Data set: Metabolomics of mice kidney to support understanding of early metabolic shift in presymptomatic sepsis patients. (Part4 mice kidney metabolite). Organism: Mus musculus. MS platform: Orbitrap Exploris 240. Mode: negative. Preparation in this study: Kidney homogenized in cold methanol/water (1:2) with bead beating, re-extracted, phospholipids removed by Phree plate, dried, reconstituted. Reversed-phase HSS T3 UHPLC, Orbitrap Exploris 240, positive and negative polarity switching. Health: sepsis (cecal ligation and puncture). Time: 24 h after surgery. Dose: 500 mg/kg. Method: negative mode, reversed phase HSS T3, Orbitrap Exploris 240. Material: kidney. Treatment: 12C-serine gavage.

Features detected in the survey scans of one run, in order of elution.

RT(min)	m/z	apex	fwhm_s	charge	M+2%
5.57	623.203	7.6e4	3	-	-
5.57	399.114	7.3e4	3	-	-
5.57	297.939	7.1e4	4	-	-
5.57	374.049	6.6e4	3	-	-
5.57	455.932	6.5e4	5	-	-
5.57	141.936	6.4e4	4	-	-
5.58	615.152	5.1e5	3	1	-
5.58	289.945	5.0e5	4	1	61
5.58	373.209	4.0e5	3	-	-
5.58	147.045	3.9e5	3	-	-
5.58	569.147	3.8e5	3	1	-
5.58	734.226	3.7e5	3	-	-
5.58	467.933	3.0e5	4	1	-
5.58	418.039	2.9e5	3	-	-
5.58	381.155	2.8e5	3	-	-
5.58	450.073	2.3e5	3	-	-
5.58	431.076	1.7e5	3	-	-
5.58	301.970	1.5e5	4	-	-
5.58	74.025	1.4e5	3	-	-
5.58	327.005	1.3e5	3	-	-
5.58	345.178	1.3e5	3	-	-
5.58	496.055	1.3e5	4	-	-
5.58	302.172	1.2e5	3	-	-
5.58	229.937	1.2e5	7	-	-
5.58	318.010	1.2e5	3	-	-
5.58	459.171	1.2e5	5	-	-
5.58	451.080	1.1e5	3	-	-
5.58	184.062	1.0e5	3	-	-
5.58	175.942	1.0e5	4	-	-
5.58	420.035	1.0e5	3	-	-
5.58	143.952	9.9e4	4	-	-
5.58	440.045	9.9e4	3	-	-
5.58	441.049	9.7e4	3	-	-
5.58	254.064	9.3e4	3	-	-
5.58	395.170	8.6e4	3	-	-
5.58	315.168	7.9e4	5	-	-
5.58	472.077	7.3e4	3	-	-
5.58	280.041	6.9e4	3	-	-
5.58	253.968	6.3e4	3	-	-
5.59	511.108	2.9e5	3	-	-
5.59	543.105	2.7e5	3	-	-
5.59	542.061	2.0e5	4	1	-
5.59	244.130	2.0e5	3	-	-
5.59	630.182	1.9e5	3	-	-
5.59	342.104	1.9e5	3	-	-
5.59	175.061	1.9e5	2	-	-
5.59	214.072	1.4e5	3	-	-
5.59	408.176	1.3e5	4	-	-
5.59	192.053	1.3e5	2	-	-
5.59	361.105	1.3e5	3	-	-
5.59	501.080	1.2e5	3	-	-
5.59	312.951	9.7e4	5	-	-
5.59	533.076	9.3e4	3	-	-
5.59	367.961	7.8e4	5	-	-
5.59	347.096	7.4e4	3	-	-
5.59	128.035	7.4e4	3	-	-
5.60	392.035	2.1e5	3	-	-
5.60	324.095	2.0e5	3	-	-
5.60	403.974	8.5e4	3	-	-
5.60	359.193	8.0e4	3	-	-
5.60	204.981	7.7e4	3	-	-
5.60	405.970	7.5e4	3	-	-
5.60	641.377	7.0e4	3	2	-
5.60	414.002	6.8e4	3	-	-
5.60	355.000	6.7e4	5	-	-
5.60	606.306	6.4e4	3	-	-
5.61	286.177	2.0e5	3	-	-
5.61	298.965	1.6e5	3	-	-
5.61	382.006	1.3e5	3	-	-
5.61	371.977	1.2e5	3	-	-
5.61	188.986	1.1e5	3	-	-
5.61	415.232	1.1e5	3	-	-
5.61	376.981	1.0e5	3	-	-
5.61	288.937	1.0e5	5	-	-
5.61	173.926	9.9e4	12	-	-
5.61	290.934	7.4e4	5	-	-
5.61	373.974	7.2e4	3	-	-
5.62	227.997	3.3e5	3	-	-
5.62	258.146	2.7e5	5	1	-
5.62	211.918	1.5e5	11	-	-
5.62	304.097	1.2e5	3	-	-
5.62	357.089	9.0e4	3	-	-
5.62	123.902	8.2e4	11	-	-
5.62	407.230	7.2e4	5	-	-
5.63	125.873	3.9e5	9	-	-
5.63	215.868	3.8e5	11	-	-
5.63	216.981	2.7e5	5	1	-
5.63	217.866	2.4e5	11	-	-
5.63	127.870	2.4e5	11	-	-
5.63	227.894	2.2e5	11	-	-
5.63	207.931	1.8e5	12	-	-
5.63	239.903	1.2e5	11	-	-
5.63	207.837	1.1e5	11	-	-
5.63	522.257	1.1e5	3	-	-
5.63	233.012	1.1e5	3	-	-
5.63	197.902	1.1e5	10	-	-
5.63	346.047	9.3e4	3	-	-
5.63	208.065	9.1e4	3	-	-
5.63	168.836	7.7e4	12	-	-
5.63	231.871	6.6e4	11	-	-
5.64	686.348	2.8e5	3	1	-
5.64	126.881	1.8e5	12	-	-
5.64	229.874	1.8e5	11	-	-
5.64	170.871	1.5e5	11	-	-
5.64	332.183	1.5e5	3	-	-
5.64	205.840	1.2e5	11	-	-
5.64	288.157	9.4e4	3	-	-
5.64	336.018	8.8e4	3	-	-
5.64	325.990	8.6e4	3	-	-
5.64	238.858	7.4e4	11	-	-
5.64	765.917	6.4e4	3	2	-
5.66	136.910	1.8e5	12	-	-
5.66	354.144	1.2e5	3	-	-
5.66	432.160	1.1e5	3	-	-
5.66	256.955	8.7e4	11	-	-
5.66	330.167	6.8e4	5	-	-
5.67	246.992	4.1e5	5	1	5
5.67	238.075	3.1e5	3	-	-
5.67	152.035	2.1e5	3	-	-
5.67	459.221	1.1e5	3	-	-
5.67	332.935	7.9e4	3	-	-
5.67	342.963	7.5e4	3	-	-
5.68	230.103	4.9e5	5	1	-
5.68	396.127	2.7e5	3	-	-
5.68	404.000	1.3e5	3	-	-
5.68	424.057	1.3e5	3	-	-
5.68	344.096	1.3e5	5	-	-
5.68	317.126	1.2e5	3	-	-
5.68	414.028	1.2e5	3	-	-
5.68	393.128	1.1e5	3	-	-
5.68	344.183	1.0e5	3	-	-
5.68	405.997	8.6e4	3	-	-
5.68	267.073	8.3e4	3	-	-
5.69	187.109	5.0e5	3	-	-
5.69	411.165	3.3e5	3	-	-
5.69	306.008	2.4e5	3	-	-
5.69	316.036	2.0e5	3	-	-
5.69	341.984	2.0e5	3	-	-
5.69	331.112	1.6e5	3	-	-
5.69	343.981	1.1e5	3	-	-
5.69	375.188	1.0e5	3	-	-
5.69	438.184	9.8e4	3	-	-
5.69	360.178	9.1e4	3	-	-
5.69	413.163	8.5e4	3	-	-
5.69	272.162	7.0e4	3	-	-
5.69	308.005	6.8e4	3	-	-
5.70	489.182	2.0e5	3	-	-
5.70	748.436	1.7e5	3	1	-
5.70	492.247	8.3e4	3	-	-
5.71	160.842	4.4e5	12	-	-
5.71	162.839	4.1e5	13	-	-
5.71	332.183	2.7e5	3	1	-
5.71	244.083	2.1e5	3	-	-
5.71	164.836	1.3e5	13	-	-
5.71	206.049	1.1e5	3	1	-
5.71	334.987	7.5e4	2	-	-
5.71	360.091	6.8e4	3	-	-
5.72	231.135	2.9e5	3	-	-
5.72	316.188	2.1e5	3	1	-
5.72	541.263	1.6e5	3	1	-
5.72	346.162	1.4e5	3	-	-
5.72	219.845	1.4e5	11	-	-
5.72	128.878	1.2e5	12	-	-
5.72	170.833	1.1e5	12	-	-
5.72	187.861	1.0e5	12	-	-
5.72	221.842	9.1e4	13	-	-
5.73	208.065	4.8e5	3	-	-
5.73	183.848	1.4e5	11	-	-
5.73	569.342	9.1e4	3	-	-
5.73	368.995	6.5e4	3	-	-
5.75	255.900	2.2e5	3	-	-
5.75	217.018	2.2e5	3	-	-
5.75	712.473	1.9e5	3	-	-
5.75	87.045	1.9e5	3	-	-
5.75	257.897	1.6e5	3	-	-
5.75	265.929	1.4e5	3	-	-
5.75	239.997	1.1e5	4	-	-
5.75	275.957	9.8e4	3	-	-
5.75	185.845	8.9e4	10	-	-
5.75	338.136	8.8e4	3	-	-
5.75	220.931	7.0e4	3	-	-
5.76	371.266	3.2e5	3	-	-
5.76	188.093	2.1e5	3	-	-
5.76	261.007	8.1e4	5	-	-
5.76	385.162	6.7e4	3	-	-
5.77	279.135	2.7e5	3	-	-
5.77	274.093	1.5e5	3	-	-
5.77	346.112	1.3e5	3	-	-
5.77	857.437	1.1e5	3	1	-
5.77	273.109	1.1e5	3	-	-
5.77	321.007	9.6e4	3	-	-
5.78	593.310	4.4e5	3	2	-
5.78	174.077	3.5e5	3	-	-
5.78	301.026	3.4e5	3	-	-
5.78	378.945	2.1e5	3	-	-
5.78	451.230	1.7e5	2	-	-
5.78	157.872	9.7e4	33	-	-
5.78	471.294	9.7e4	3	-	-
5.78	277.119	9.4e4	7	-	-
5.78	365.975	9.3e4	2	-	-
5.78	151.040	9.1e4	4	-	-
5.78	346.962	8.9e4	3	-	-
5.78	290.115	7.7e4	3	-	-
5.78	216.981	7.5e4	3	-	-
5.78	302.172	7.0e4	3	-	-
5.78	380.182	6.9e4	4	-	-
5.78	382.939	6.4e4	3	-	-
5.79	527.109	5.0e5	3	-	-
5.79	709.236	4.8e5	2	-	-
5.79	259.130	4.4e5	3	1	-
5.79	281.099	4.0e5	3	-	-
5.79	318.029	3.3e5	3	1	-
5.79	317.020	3.1e5	4	-	-
5.79	272.024	3.1e5	3	1	-
5.79	528.098	1.9e5	3	-	-
5.79	421.209	1.9e5	3	1	-
5.79	445.200	1.9e5	2	-	-
5.79	461.172	1.8e5	2	-	-
5.79	286.091	1.7e5	3	-	-
5.79	146.082	1.5e5	3	-	-
5.79	529.106	1.5e5	2	-	-
5.79	194.046	1.4e5	3	-	-
5.79	288.067	1.4e5	3	-	-
5.79	313.026	1.2e5	3	-	-
5.79	219.101	1.2e5	3	-	-
5.79	393.188	1.1e5	3	-	-
5.79	304.996	1.1e5	3	-	-
5.79	256.077	1.1e5	3	-	-
5.79	417.953	1.0e5	3	-	-
5.79	329.998	1.0e5	4	-	-
5.79	337.003	1.0e5	3	-	-
5.79	488.130	9.5e4	3	-	-
5.79	347.031	9.4e4	3	-	-
5.79	395.156	9.3e4	3	-	-
5.79	386.016	8.7e4	3	-	-
5.79	288.156	7.6e4	3	-	-
5.79	354.078	7.5e4	3	-	-
5.79	353.967	7.3e4	3	-	-
5.79	370.995	7.3e4	3	-	-
5.79	385.008	6.9e4	5	-	-
5.79	402.979	6.9e4	4	-	-
5.79	269.019	6.8e4	4	-	-
5.80	162.982	3.0e5	5	-	-
5.80	254.080	2.8e5	3	-	-
5.80	543.108	2.1e5	3	-	-
5.80	309.997	1.8e5	3	-	-
5.80	380.942	1.8e5	3	-	-
5.80	244.100	1.6e5	3	-	-
5.80	507.131	1.5e5	3	-	-
5.80	454.219	8.2e4	3	-	-
5.80	589.285	6.8e4	3	-	-
5.80	366.982	6.4e4	3	-	-
5.81	247.112	4.3e5	3	-	-
5.81	155.874	1.5e5	34	-	-
5.81	669.790	7.8e4	3	-	-
5.82	247.028	2.5e5	3	-	-
5.82	272.162	1.2e5	3	-	-
5.82	308.081	7.7e4	3	-	-
5.82	348.159	6.7e4	2	-	-
5.83	358.198	3.3e5	3	1	-
5.83	286.177	2.6e5	3	-	-
5.83	322.002	9.8e4	3	-	-
5.83	311.974	9.2e4	3	-	-
5.83	402.178	6.5e4	3	-	-
5.83	313.971	6.5e4	2	-	-
5.85	245.114	2.5e5	3	-	-
5.85	297.058	2.3e5	3	-	-
5.85	366.015	1.3e5	2	-	-
5.85	332.031	1.3e5	3	-	-
5.85	355.987	1.2e5	2	-	-
5.85	227.104	1.1e5	3	-	-
5.85	162.023	7.9e4	3	-	-
5.85	233.930	7.7e4	20	-	-
5.85	130.087	7.3e4	3	-	-
5.85	657.358	6.6e4	2	-	-
5.86	595.358	4.6e5	3	1	-
5.86	512.213	1.9e5	2	-	-
5.86	549.235	1.6e5	3	-	-
5.86	473.147	9.7e4	3	-	-
5.86	344.182	9.2e4	3	-	-
5.86	290.070	8.3e4	2	-	-
5.86	509.124	7.7e4	3	-	-
5.86	512.113	7.4e4	3	-	-
5.86	380.230	6.7e4	3	-	-
5.87	492.145	3.9e5	3	-	-
5.87	327.986	3.7e5	3	-	-
5.87	502.173	2.5e5	3	-	-
5.87	301.049	2.0e5	3	-	-
5.87	121.029	1.8e5	4	-	-
5.87	291.021	1.6e5	3	-	-
5.87	326.997	1.5e5	3	-	-
5.87	300.042	1.4e5	3	-	-
5.87	494.141	1.4e5	3	-	-
5.87	403.256	1.3e5	3	-	-
5.87	269.112	1.0e5	3	-	-
5.87	328.994	1.0e5	3	-	-
5.87	290.013	9.9e4	3	-	-
5.87	305.081	9.6e4	3	-	-
5.87	303.050	8.1e4	3	-	-
5.87	348.995	6.8e4	3	-	-
5.87	446.979	6.7e4	3	-	-
5.87	421.221	6.6e4	3	-	-
5.87	202.122	6.5e4	3	-	-
5.88	261.007	2.0e5	3	-	-
5.88	186.077	1.1e5	4	-	-
5.88	486.179	1.1e5	3	-	-
5.88	433.267	9.9e4	3	-	-
5.88	387.225	7.8e4	3	-	-
5.88	335.135	7.6e4	5	-	-
5.88	259.963	7.0e4	3	-	-
5.89	320.023	4.2e5	3	-	-
5.89	330.052	3.5e5	3	-	-
5.89	345.128	3.4e5	3	1	-
5.89	356.000	2.3e5	3	-	-
5.89	304.130	2.2e5	3	-	-
5.89	338.149	2.2e5	3	-	-
5.89	416.165	2.1e5	3	-	-
5.89	357.997	1.5e5	3	1	-
5.89	322.020	1.3e5	3	-	-
5.89	500.284	1.2e5	3	-	-
5.89	331.060	9.6e4	3	-	-
5.89	340.145	8.1e4	4	-	-
5.89	299.123	7.4e4	3	-	-
5.89	302.161	6.4e4	3	-	-
5.90	520.289	1.9e5	3	1	-
5.90	126.881	1.9e5	21	-	-
5.90	170.871	1.4e5	20	-	-
5.90	471.208	1.1e5	3	-	-
5.90	277.086	9.2e4	3	-	-
5.90	407.065	9.2e4	3	-	-
5.90	393.191	7.4e4	3	-	-
5.91	227.894	1.9e5	19	-	-
5.91	136.910	1.8e5	21	-	-
5.91	251.114	1.5e5	3	-	-
5.91	279.084	1.2e5	3	-	-
5.91	564.279	8.6e4	2	-	-
5.91	459.171	7.1e4	3	-	-
5.91	193.877	6.5e4	32	-	-
5.92	125.873	2.9e5	10	-	-
5.92	127.870	1.8e5	17	-	-
5.92	229.874	1.6e5	18	-	-
5.92	211.918	1.3e5	19	-	-
5.92	128.878	1.1e5	21	-	-
5.92	167.928	8.1e4	10	-	-
5.92	185.845	7.8e4	21	-	-
5.93	215.868	3.1e5	15	-	-
5.93	217.866	2.0e5	10	-	-
5.93	93.035	1.9e5	3	-	-
5.93	137.899	1.8e5	19	-	-
5.93	497.237	1.7e5	3	-	-
5.93	343.130	1.3e5	3	-	-
5.93	358.198	9.3e4	5	-	-
5.93	207.837	9.0e4	11	-	-
5.95	374.078	4.4e5	3	1	-
5.95	364.049	4.4e5	3	-	-
5.95	354.020	3.3e5	3	1	62
5.95	311.107	1.4e5	3	-	-
5.95	366.046	1.3e5	3	-	-
5.95	345.177	1.3e5	4	1	-
5.95	239.903	1.2e5	20	-	-
5.95	200.093	1.1e5	7	-	-
5.95	205.840	8.5e4	15	-	-
5.95	197.902	8.0e4	17	-	-
5.95	208.065	6.7e4	3	-	-
5.96	286.177	9.4e4	3	-	-
5.96	329.081	9.1e4	3	-	-
5.96	246.081	8.2e4	3	-	-
5.96	386.204	7.6e4	3	-	-
5.96	233.103	7.0e4	3	-	-
5.96	209.990	6.4e4	3	-	-
5.97	678.278	2.9e5	3	1	-
5.97	217.072	1.3e5	2	-	-
5.97	248.079	8.8e4	3	-	-
5.97	422.194	8.7e4	3	-	-
5.97	294.085	8.6e4	3	-	-
5.97	865.383	7.5e4	3	1	-
5.97	664.347	6.9e4	3	-	-
5.98	350.146	4.0e5	3	1	-
5.98	264.091	1.6e5	3	-	-
5.98	241.119	1.6e5	3	-	-
5.98	373.123	1.3e5	3	-	-
5.98	332.147	1.0e5	3	-	-
5.98	464.139	1.0e5	3	-	-
5.98	358.047	9.7e4	3	-	-
5.98	308.099	9.7e4	3	-	-
5.98	707.841	9.4e4	3	2	-
5.98	281.112	9.2e4	3	-	-
5.98	313.049	8.2e4	3	-	-
5.98	348.018	7.1e4	3	-	-
5.99	330.204	4.0e5	3	1	-
5.99	275.949	3.2e5	3	-	-
5.99	143.071	2.7e5	3	-	-
5.99	74.025	2.1e5	4	-	-
5.99	231.992	1.6e5	3	-	-
5.99	868.414	1.5e5	2	2	-
5.99	285.978	1.3e5	3	-	-
5.99	641.345	1.1e5	3	2	-
5.99	238.076	9.6e4	3	-	-
5.99	277.946	9.1e4	3	-	-
5.99	189.077	7.2e4	3	-	-
